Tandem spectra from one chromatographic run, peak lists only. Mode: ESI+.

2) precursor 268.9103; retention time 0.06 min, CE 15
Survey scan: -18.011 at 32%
strong (>30%): 104.0435 139.8678 150.9129 208.9020 209.8763 210.8826 212.8819 214.9813
medium (5-30%): 71.9285 89.8928 94.0062 100.9338 120.8345 125.8414 132.9026 140.9010 155.8574 163.9773 166.9402 167.8859 177.0718 190.8710 190.9348 198.9290 210.8752 243.8064 245.1659 250.8316

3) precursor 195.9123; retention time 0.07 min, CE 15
strong (>30%): 80.0572 80.9059 108.0519 110.0717 120.9542 138.9514 138.9675 153.8671 180.8917
medium (5-30%): 74.9236 78.9157 139.9490 139.9637

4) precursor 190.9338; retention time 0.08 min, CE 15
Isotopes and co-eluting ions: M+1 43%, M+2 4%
strong (>30%): 104.9591 107.0477 132.9010 132.9053 135.0407 150.9181 150.9613
medium (5-30%): 135.0458

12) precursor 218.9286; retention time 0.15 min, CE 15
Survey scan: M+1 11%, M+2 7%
strong (>30%): 71.0861 132.9018 133.9103 138.9644 143.0754 148.1019 148.9193 151.9254 197.9975

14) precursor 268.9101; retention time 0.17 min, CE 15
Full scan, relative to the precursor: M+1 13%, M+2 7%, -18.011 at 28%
strong (>30%): 101.0778 156.8626 210.8802
medium (5-30%): 70.0122 109.9901 113.9410 119.0378 120.9522 147.9129 152.9061 156.8888 164.8085 173.8692 200.7735 202.8504 203.2074 204.8945 209.2187 209.8397 209.8672 209.9413 210.8877 210.9292 211.8813 227.2531 228.8876 230.9613 252.1131

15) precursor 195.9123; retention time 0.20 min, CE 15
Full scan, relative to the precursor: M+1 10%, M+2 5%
strong (>30%): 120.9595 130.0650 150.9182 158.9702 178.9204

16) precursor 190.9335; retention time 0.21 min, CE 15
strong (>30%): 132.9032
medium (5-30%): 135.0434 149.9052 150.9072 150.9130 150.9184 151.9135 168.9229 180.9297

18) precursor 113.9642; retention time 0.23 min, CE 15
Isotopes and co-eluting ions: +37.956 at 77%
strong (>30%): 73.5524

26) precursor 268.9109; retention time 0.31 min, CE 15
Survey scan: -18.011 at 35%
strong (>30%): 138.9648 139.8676 149.9058 150.9161 151.9263 166.9350 171.1689 181.9001 192.8698 203.1032 206.8823 211.1769 212.8733 213.8367 228.8952 230.8951 234.7878 249.8392 252.2634
medium (5-30%): 130.0211 145.9869 157.9578 172.8604 176.9083 203.2072 206.0914 212.8635 246.8978

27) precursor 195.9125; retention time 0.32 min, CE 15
strong (>30%): 111.9841 113.9404 120.9523 136.8198 138.9623 140.9545 175.9558

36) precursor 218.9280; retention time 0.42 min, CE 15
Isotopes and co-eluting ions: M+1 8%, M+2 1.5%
strong (>30%): 107.9415 132.9007 132.9057 133.9120 148.9167 151.9250 158.8972 158.9249
medium (5-30%): 118.9227 149.9046 150.9153 162.8752

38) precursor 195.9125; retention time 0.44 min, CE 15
strong (>30%): 56.9072 88.8762 124.9213 149.9062 170.0808
medium (5-30%): 106.9545 120.9523 135.8215 138.9638 142.0294 169.1998 177.8328

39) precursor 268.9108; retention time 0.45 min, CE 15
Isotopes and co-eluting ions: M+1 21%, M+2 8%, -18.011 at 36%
strong (>30%): 132.9023 192.9136 210.8817 228.8938
medium (5-30%): 97.9711 131.9236 134.0049 148.9221 152.9117 155.8658 162.0494 166.9375 192.8695 192.8755 198.9305 208.8372 208.8922 208.8996 210.8756 212.8712 213.2213 220.9010 227.8828 229.8833 229.8939 235.9868 246.9038 252.9459

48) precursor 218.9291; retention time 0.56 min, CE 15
strong (>30%): 107.0487 118.9231 132.9028 133.9110 151.9237 203.0872 217.0881
medium (5-30%): 107.0871 130.9100 131.9173 133.8965 147.9187 149.9095 149.9260 163.9070 169.9343 202.9845

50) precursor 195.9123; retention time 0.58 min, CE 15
strong (>30%): 55.9490 96.0485 112.0783 120.9522 132.9057 138.9524 144.0213 156.9644 183.9722
medium (5-30%): 74.9637 114.9649 124.8969 138.8253 150.9170 190.0225

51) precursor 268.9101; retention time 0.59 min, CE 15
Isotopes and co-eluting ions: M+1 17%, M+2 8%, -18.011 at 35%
strong (>30%): 132.9044 155.8594 193.8663 205.8789 210.8819 212.1080 212.8701 266.1362
medium (5-30%): 91.0702 105.1263 114.9022 134.9104 135.9107 136.0927 138.8693 140.8638 149.9052 155.0167 155.8662 168.9289 170.8668 174.8771 182.0101 192.8663 209.8875 212.1202 228.8869 264.7953

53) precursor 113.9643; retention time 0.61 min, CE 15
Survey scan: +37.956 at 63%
strong (>30%): 114.1289

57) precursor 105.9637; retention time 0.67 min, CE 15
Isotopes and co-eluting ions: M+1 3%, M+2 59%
strong (>30%): 64.2558 102.3538

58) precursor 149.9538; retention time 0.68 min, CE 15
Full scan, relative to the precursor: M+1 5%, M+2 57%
strong (>30%): 68.8787

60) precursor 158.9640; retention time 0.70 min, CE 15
strong (>30%): 85.2167 102.0879 102.0917

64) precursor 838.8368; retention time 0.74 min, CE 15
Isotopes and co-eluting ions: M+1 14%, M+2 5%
strong (>30%): 169.9862 305.0454 360.0219 453.9893 463.9701 665.9108
medium (5-30%): 176.0442 316.9854 321.2791 331.8883 338.0320 361.9466 380.6990 398.9979 411.9233 418.9862 420.9907 463.9854 485.0263 538.9965 565.5839 572.9744 582.3106 609.9039 634.9395 643.0221 755.9985 804.6589

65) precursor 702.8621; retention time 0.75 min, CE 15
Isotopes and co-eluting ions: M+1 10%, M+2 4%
strong (>30%): 80.9501 169.9839 169.9896 191.0381 191.0448 203.0532 207.0149 211.9133 220.0680 285.0112 285.8358 334.2257 338.0394 667.4312
medium (5-30%): 196.9491 217.9250 218.9316 220.0608 221.0196 282.0431 323.0370 332.0179 348.9246 371.0765 427.0930 459.9180 462.9722 644.4274

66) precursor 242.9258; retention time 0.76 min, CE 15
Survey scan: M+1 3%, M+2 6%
strong (>30%): 114.9977 155.9191 156.9570 163.9655 192.0349 203.0562

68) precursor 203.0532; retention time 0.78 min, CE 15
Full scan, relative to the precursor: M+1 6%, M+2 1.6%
strong (>30%): 69.9924 82.0483 100.0579 101.9326 108.8586 111.9472 137.9903 168.8212 168.8435 170.0697 170.1295 177.0440 180.7993 195.8279 203.0562
medium (5-30%): 167.9119

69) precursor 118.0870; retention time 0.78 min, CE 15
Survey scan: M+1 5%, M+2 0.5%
strong (>30%): 58.0646 65.0239 78.6757 112.7200 118.0887
medium (5-30%): 54.3367

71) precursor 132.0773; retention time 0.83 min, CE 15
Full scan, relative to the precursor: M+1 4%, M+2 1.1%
strong (>30%): 90.9048 98.7989

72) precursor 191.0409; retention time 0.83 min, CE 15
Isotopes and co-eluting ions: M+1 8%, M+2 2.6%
strong (>30%): 61.0409 129.0688 131.9921 165.0706

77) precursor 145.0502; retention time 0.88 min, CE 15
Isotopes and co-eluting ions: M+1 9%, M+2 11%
strong (>30%): 84.0823 89.0403 90.0463 96.0839 119.0504 128.0499
medium (5-30%): 137.8989

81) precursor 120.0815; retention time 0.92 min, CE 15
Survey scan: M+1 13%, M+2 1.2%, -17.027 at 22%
strong (>30%): 53.5336 80.7590 91.0551 94.7130
medium (5-30%): 50.0410 77.5364

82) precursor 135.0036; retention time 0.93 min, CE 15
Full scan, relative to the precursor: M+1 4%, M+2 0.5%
strong (>30%): 91.0572 96.9610 114.9710 119.0346 120.0349

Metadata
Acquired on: Waters SYNAPT G2-S
